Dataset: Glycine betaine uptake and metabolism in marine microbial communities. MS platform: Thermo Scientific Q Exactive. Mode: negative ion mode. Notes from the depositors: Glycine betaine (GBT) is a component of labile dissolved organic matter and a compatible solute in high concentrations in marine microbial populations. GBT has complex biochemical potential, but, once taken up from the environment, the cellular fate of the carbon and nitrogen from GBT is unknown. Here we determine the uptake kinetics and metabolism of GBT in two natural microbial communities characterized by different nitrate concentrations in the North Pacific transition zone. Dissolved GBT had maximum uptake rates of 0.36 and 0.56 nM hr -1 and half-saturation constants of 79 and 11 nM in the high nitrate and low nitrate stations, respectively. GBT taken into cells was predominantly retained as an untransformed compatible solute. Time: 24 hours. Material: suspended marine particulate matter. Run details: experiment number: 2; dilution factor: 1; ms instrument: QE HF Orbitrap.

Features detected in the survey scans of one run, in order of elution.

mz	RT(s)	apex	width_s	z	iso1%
148.9610	795	3.4e5	155	-	-
328.8796	795	1.9e5	37	-	-
264.8999	795	1.6e5	23	-	-
235.9044	796	1.1e5	8	-	-
277.8894	796	1.0e5	15	-	-
172.9761	797	2.3e5	51	-	-
60.9669	797	2.1e5	24	-	-
166.9567	797	1.2e5	28	-	-
115.0025	797	1.1e5	7	-	-
294.9043	797	1.1e5	11	-	-
122.9665	798	2.2e5	47	-	-
346.8775	798	2.2e5	44	-	-
75.9934	798	1.6e5	11	-	-
137.9396	798	1.2e5	31	-	-
131.0353	799	6.2e5	9	-	-
118.0400	799	4.5e5	9	-	-
172.0622	799	2.4e5	7	-	-
189.0776	799	1.6e5	17	-	-
283.6372	799	9.0e4	7	-	-
125.8989	800	1.5e5	41	-	-
171.1383	800	1.1e5	17	-	-
60.9566	802	3.6e5	45	-	-
412.8491	802	1.4e5	5	-	-
294.8773	802	1.1e5	10	-	-
60.9793	803	2.4e5	15	-	-
60.9747	803	1.7e5	27	-	-
337.9064	804	4.9e5	48	-	-
211.9174	804	1.5e5	22	-	-
272.9243	806	1.7e5	38	-	-
203.9284	806	1.4e5	12	-	-
80.9156	806	9.8e4	11	-	-
61.0038	807	2.7e5	36	-	-
249.9703	807	1.9e5	64	-	-
297.8861	807	1.7e5	20	-	-
235.9047	807	1.5e5	4	-	-
206.9520	807	1.3e5	6	-	-
138.0663	807	1.1e5	10	-	-
286.9228	807	1.1e5	8	-	-
339.9045	808	2.4e5	34	-	-
247.9122	808	2.3e5	28	-	-
88.0028	808	1.1e5	5	-	-
112.9981	809	1.9e5	30	-	-
61.0266	810	2.3e5	7	-	-
96.9589	810	1.3e5	7	-	-
76.9902	811	1.8e5	81	-	-
117.0183	811	1.3e5	11	-	-
141.0005	811	1.0e5	11	-	-
115.0025	811	8.0e4	5	-	-
222.9147	812	4.2e5	99	-	-
61.0170	812	3.8e5	18	-	-
111.0553	812	1.3e5	27	-	-
339.8707	812	1.1e5	7	-	-
256.8906	813	2.0e5	29	-	-
75.9934	813	1.8e5	23	-	-
146.0238	813	1.1e5	25	-	-
61.0038	814	3.0e5	33	-	-
236.9147	814	1.7e5	20	-	-
147.0667	814	1.6e5	23	-	-
95.0240	814	1.5e5	9	-	-
304.9206	814	1.2e5	7	-	-
74.0235	814	1.4e5	14	-	-
125.8990	814	1.4e5	9	-	-
256.9111	815	3.0e5	19	-	-
132.9834	816	2.6e5	49	-	-
244.9035	816	2.3e5	62	-	-
105.9348	816	1.6e5	50	-	-
120.0556	819	4.9e5	19	-	-
131.0353	819	4.7e5	24	-	-
144.0558	819	2.4e5	15	-	-
189.0775	819	1.8e5	8	-	-
198.0780	819	1.5e5	12	-	-
110.0348	819	1.3e5	18	-	-
394.8507	819	1.2e5	10	-	-
187.0619	819	1.1e5	9	-	-
166.9567	819	1.1e5	16	-	-
182.9549	819	9.9e4	8	-	-
227.9585	820	1.9e5	16	-	-
289.8973	820	1.6e5	44	-	-
116.9334	820	1.1e5	20	-	-
171.9906	821	4.0e5	9	-	-
227.9156	821	2.1e5	22	-	-
114.9352	821	2.1e5	75	-	-
121.0396	821	1.1e5	8	-	-
61.0270	823	2.5e5	19	-	-
265.9103	823	2.1e5	9	-	-
130.0400	824	4.1e5	9	-	-
94.9919	824	2.5e5	56	-	-
74.0235	824	1.5e5	8	-	-
339.8709	824	1.5e5	10	-	-
202.0730	824	1.5e5	12	-	-
236.9145	825	1.8e5	8	-	-
304.9206	825	1.3e5	9	-	-
129.0911	830	1.2e5	17	-	-
166.9568	830	1.1e5	6	-	-
203.9283	830	1.1e5	5	-	-
312.9023	831	2.0e5	8	-	-
253.9026	831	1.4e5	9	-	-
96.0080	831	9.8e4	12	-	-
61.0047	831	2.3e5	8	-	-
87.0076	832	1.6e5	51	-	-
60.9787	833	3.4e5	7	-	-
61.0041	833	3.0e5	14	-	-
258.8819	833	1.4e5	8	-	-
256.2364	833	9.9e4	9	-	-
120.0556	835	6.1e5	10	-	-
122.0349	835	4.9e5	12	-	-
123.0553	835	4.2e5	10	-	-
186.0780	835	4.1e5	9	-	-
367.0360	835	3.2e5	10	-	-
177.0775	835	2.6e5	10	-	-
146.0715	835	2.2e5	10	-	-
224.9063	835	1.3e5	8	-	-
148.0507	836	6.1e5	9	-	-
163.0618	836	4.5e5	17	-	-
61.0368	836	1.4e5	6	-	-
88.0028	836	1.2e5	7	-	-
191.0934	836	1.0e5	7	-	-
105.0447	837	6.1e5	7	-	-
134.0350	837	5.9e5	6	-	-
130.0400	837	5.7e5	7	-	-
121.0509	837	5.7e5	9	-	-
133.0510	837	4.3e5	13	-	-
175.0619	837	3.7e5	13	-	-
90.0086	837	3.6e5	6	-	-
162.0665	837	3.0e5	7	-	-
172.0622	837	3.0e5	6	-	-
242.9042	837	2.4e5	5	-	-
158.9337	837	2.3e5	9	-	-
161.0459	837	2.1e5	7	-	-
95.0240	837	2.0e5	10	-	-
149.0460	837	2.0e5	10	-	-
173.0824	837	1.8e5	9	-	-
101.0233	837	1.4e5	21	-	-
125.0346	837	1.3e5	9	-	-
149.0083	838	1.8e5	25	-	-
99.0188	839	2.3e5	24	-	-
192.9096	839	2.2e5	7	-	-
254.8564	839	1.1e5	6	-	-
61.9988	840	1.7e5	14	-	-
238.8915	840	1.4e5	4	-	-
142.9722	841	3.2e5	6	-	-
111.0553	841	2.4e5	9	-	-
114.0185	841	1.3e5	4	-	-
84.0079	841	1.3e5	11	-	-
336.8593	843	3.7e5	6	-	-
434.8140	843	3.0e5	5	-	-
137.9398	843	2.0e5	9	-	-
227.9565	846	3.9e5	24	-	-
232.8744	847	5.8e5	16	-	-
115.0753	847	4.0e5	15	-	-
93.0334	847	3.8e5	29	-	-
95.9510	847	3.2e5	16	-	-
81.9520	848	3.8e5	13	-	-
86.0236	848	3.2e5	33	-	-
61.0038	848	2.7e5	13	-	-
100.9591	848	2.5e5	15	-	-
198.9269	849	3.2e5	9	-	-
174.9367	849	2.5e5	20	-	-
314.8770	850	5.6e5	12	-	-
218.9049	850	3.6e5	17	-	-
198.9185	850	2.8e5	12	-	-
61.0044	850	2.5e5	14	-	-
292.8953	851	5.1e5	15	-	-
60.9793	851	3.5e5	7	-	-
88.0028	851	2.8e5	21	-	-
87.0076	851	2.0e5	37	-	-
316.8611	852	5.3e5	15	-	-
121.0284	852	2.4e5	8	-	-
82.0398	853	5.4e5	20	-	-
150.0663	853	5.2e5	8	-	-
82.0286	853	5.2e5	19	-	-
227.9534	853	3.8e5	20	-	-
205.1594	853	3.0e5	54	-	-
184.0068	853	2.7e5	24	-	-
214.0796	853	1.4e5	6	-	-
134.0350	854	5.8e5	8	-	-
81.0446	854	5.7e5	13	-	-
98.0235	854	4.2e5	9	-	-
74.0235	856	2.3e5	43	-	-
61.0169	859	5.5e5	22	-	-
98.9655	859	2.1e5	7	-	-
118.0399	860	4.7e5	8	-	-
60.9671	860	3.5e5	18	-	-
136.9390	863	5.9e5	8	-	-
98.9657	864	2.1e5	56	-	-
111.0552	865	3.7e5	8	-	-
186.0779	865	3.6e5	11	-	-
138.0663	865	2.9e5	9	-	-
434.8137	866	2.4e5	15	-	-
336.8591	867	3.3e5	10	-	-
196.8850	867	2.1e5	7	-	-
450.7915	867	1.7e5	8	-	-
138.0188	867	1.2e5	15	-	-
238.8788	869	1.7e5	10	-	-
254.8567	869	1.6e5	8	-	-
116.9274	870	4.5e5	15	-	-
191.0192	870	3.7e5	7	-	-
149.0082	870	1.5e5	13	-	-
158.9338	871	2.9e5	12	-	-
176.9319	871	2.2e5	27	-	-
242.9043	872	2.0e5	18	-	-
249.9703	872	1.2e5	16	-	-
166.0535	872	1.2e5	9	-	-
96.9686	873	4.7e5	42	-	-
339.9046	873	2.1e5	21	-	-
117.0182	873	1.6e5	23	-	-
92.0494	874	1.6e5	31	-	-
112.9845	874	1.7e5	33	-	-
112.9982	874	1.4e5	10	-	-
75.9934	874	1.4e5	8	-	-
96.0080	874	1.2e5	13	-	-
237.1244	874	9.9e4	18	-	-
171.1383	875	9.0e4	5	-	-
122.0349	877	6.1e5	8	-	-
120.0557	877	6.0e5	6	-	-
131.0353	877	5.6e5	8	-	-
150.0664	877	5.1e5	7	-	-
159.0668	877	4.7e5	6	-	-
107.0240	877	4.4e5	9	-	-
108.0192	877	4.3e5	7	-	-
82.0399	877	3.8e5	9	-	-
186.0779	877	3.6e5	7	-	-
138.0663	877	3.4e5	11	-	-
198.0781	877	2.9e5	19	-	-
111.0552	877	2.7e5	7	-	-
189.0776	877	2.7e5	9	-	-
177.0774	877	2.6e5	14	-	-
125.0346	877	2.5e5	11	-	-
121.0397	877	2.4e5	12	-	-
114.0185	877	2.1e5	43	-	-
152.0456	877	2.0e5	11	-	-
184.0622	877	1.6e5	9	-	-
202.0730	877	1.6e5	16	-	-
187.0620	877	1.3e5	14	-	-
201.0776	877	1.3e5	11	-	-
119.0240	877	1.2e5	12	-	-
94.0286	877	1.0e5	5	-	-
108.0385	877	1.0e5	8	-	-
99.0188	878	2.8e5	11	-	-
125.8989	878	1.3e5	16	-	-
60.9782	879	2.2e5	18	-	-
129.0911	879	1.2e5	9	-	-
61.0045	882	3.0e5	23	-	-
256.8904	883	8.5e4	7	-	-
258.8819	884	1.1e5	15	-	-
96.0556	884	1.0e5	14	-	-
247.9119	886	1.6e5	7	-	-
146.0237	886	1.4e5	5	-	-
175.0242	886	1.4e5	9	-	-
75.9934	887	1.5e5	4	-	-
61.0088	889	1.7e5	10	-	-
60.9750	889	1.4e5	10	-	-
227.9571	889	1.4e5	10	-	-
88.0028	893	1.4e5	30	-	-
85.0284	893	1.2e5	6	-	-
149.0460	894	2.0e5	11	-	-
166.0614	894	1.4e5	10	-	-
171.1382	895	9.1e4	5	-	-
111.0553	896	3.0e5	17	-	-
93.0082	896	1.7e5	6	-	-
137.0347	896	1.5e5	29	-	-
190.0730	896	1.0e5	14	-	-
166.9567	897	1.1e5	8	-	-
92.0242	898	6.1e5	17	-	-
131.0353	898	5.0e5	10	-	-
107.0239	898	4.2e5	8	-	-
95.0239	898	4.1e5	9	-	-
110.0348	898	3.4e5	9	-	-
97.0396	898	3.0e5	17	-	-
125.0345	898	1.8e5	13	-	-
75.9934	898	1.7e5	17	-	-
96.0080	898	1.6e5	18	-	-
184.9373	898	1.6e5	19	-	-
111.0189	898	1.5e5	17	-	-
172.0622	898	1.4e5	17	-	-
247.9119	898	1.3e5	8	-	-
240.8706	898	1.1e5	10	-	-
297.8860	899	9.9e4	11	-	-
215.0739	900	2.4e5	38	-	-
117.0182	901	1.9e5	47	-	-
96.0556	902	1.2e5	11	-	-
339.9046	903	2.3e5	21	-	-
256.8906	903	1.6e5	21	-	-
101.0233	903	1.5e5	37	-	-
91.0209	903	2.3e5	41	-	-
74.0235	903	1.8e5	28	-	-
100.0393	903	1.4e5	10	-	-
129.0911	903	1.3e5	36	-	-
141.0005	903	1.1e5	18	-	-
238.8701	903	9.2e4	13	-	-
328.8796	904	1.2e5	14	-	-
92.0494	905	1.5e5	27	-	-
227.9533	907	2.2e5	36	-	-
203.9285	907	1.3e5	7	-	-
60.9565	908	3.3e5	61	-	-
114.9352	910	2.3e5	74	-	-
80.0105	910	1.9e5	36	-	-
122.0349	911	5.5e5	9	-	-
121.0509	911	5.5e5	12	-	-
105.0447	911	4.6e5	13	-	-
133.0510	911	4.4e5	8	-	-
175.0618	911	4.3e5	12	-	-
123.0553	911	4.2e5	8	-	-
159.0668	911	3.7e5	12	-	-
110.0348	911	3.4e5	11	-	-
124.0506	911	3.3e5	8	-	-
177.0775	911	3.0e5	9	-	-
149.0459	911	2.9e5	9	-	-
189.0776	911	2.9e5	24	-	-
198.0781	911	2.9e5	8	-	-
172.0622	911	2.8e5	8	-	-
61.0048	911	2.8e5	4	-	-
147.0667	911	2.8e5	17	-	-
162.0665	911	2.7e5	10	-	-
187.0620	911	2.7e5	6	-	-
93.0082	911	2.5e5	8	-	-
160.0508	911	2.1e5	10	-	-
65.9972	911	2.1e5	9	-	-
161.0460	911	2.0e5	9	-	-
90.0086	911	2.0e5	12	-	-
125.0345	911	2.0e5	31	-	-
173.0826	911	2.0e5	7	-	-
99.0189	911	1.8e5	10	-	-
200.0937	911	1.7e5	8	-	-
97.0396	911	1.6e5	12	-	-
202.0731	911	1.6e5	12	-	-
112.9981	911	1.6e5	24	-	-
116.0244	911	1.4e5	8	-	-
146.0350	911	1.4e5	12	-	-
173.0461	911	1.4e5	9	-	-
119.0240	911	1.3e5	9	-	-
129.0547	911	9.3e4	8	-	-
239.9233	913	1.1e5	9	-	-
164.0821	913	9.3e4	8	-	-
134.0350	914	4.6e5	19	-	-
66.0085	914	3.7e5	9	-	-
121.0396	914	2.5e5	8	-	-
138.0664	914	2.3e5	13	-	-
191.0933	914	1.8e5	8	-	-
108.0192	914	1.8e5	8	-	-
312.9019	914	1.7e5	20	-	-
80.9156	914	1.1e5	16	-	-
100.0029	914	1.0e5	9	-	-
264.8997	915	1.3e5	17	-	-
166.9566	917	1.3e5	11	-	-
259.9199	917	9.7e4	8	-	-
96.0080	917	9.6e4	6	-	-
171.1383	918	1.5e5	19	-	-
339.8706	918	1.2e5	5	-	-
237.1243	918	1.0e5	11	-	-
166.0536	919	1.7e5	40	-	-
111.0189	919	1.5e5	15	-	-
116.9333	919	1.0e5	8	-	-
60.9768	920	2.0e5	20	-	-
249.9702	920	1.5e5	47	-	-
206.9522	920	1.4e5	23	-	-
201.0778	920	8.1e4	7	-	-
227.9155	921	1.4e5	23	-	-
222.9297	922	1.2e5	8	-	-
322.8625	922	1.0e5	8	-	-
304.9206	923	1.2e5	19	-	-
84.0079	925	1.4e5	24	-	-
199.1696	925	7.2e4	7	-	-
253.9026	926	1.6e5	23	-	-
112.9845	926	1.1e5	16	-	-
60.9672	927	2.0e5	11	-	-
61.0270	929	3.3e5	21	-	-
328.8794	929	1.7e5	43	-	-
90.0086	930	1.5e5	7	-	-
116.9333	931	1.2e5	9	-	-
211.9174	932	1.4e5	8	-	-
227.9510	933	1.8e5	11	-	-
138.0663	933	1.5e5	15	-	-
314.8815	933	1.2e5	15	-	-
99.9246	933	1.2e5	7	-	-
222.9147	934	4.3e5	322	-	-
149.0460	934	1.3e5	7	-	-
288.8871	934	1.3e5	13	-	-
143.9147	934	1.0e5	14	-	-
121.0397	934	9.2e4	10	-	-
312.9021	935	1.6e5	25	-	-
182.9551	935	8.8e4	10	-	-
293.1761	935	7.5e4	9	-	-
125.8988	936	7.4e4	7	-	-
223.9248	937	1.2e5	6	-	-
206.9520	937	9.2e4	8	-	-
144.0558	937	9.1e4	7	-	-
158.9926	938	1.9e5	15	-	-
188.9388	938	2.2e5	45	-	-
140.9646	939	3.8e5	80	-	-
203.9286	942	1.1e5	4	-	-
171.1383	943	1.3e5	55	-	-
117.9276	944	2.5e5	14	-	-
134.8937	944	1.4e5	13	-	-
190.9182	944	1.4e5	8	-	-
265.9103	944	1.3e5	42	-	-
114.0186	944	1.2e5	14	-	-
215.0739	945	1.9e5	32	-	-
99.9246	945	1.8e5	11	-	-
80.0105	945	1.7e5	25	-	-
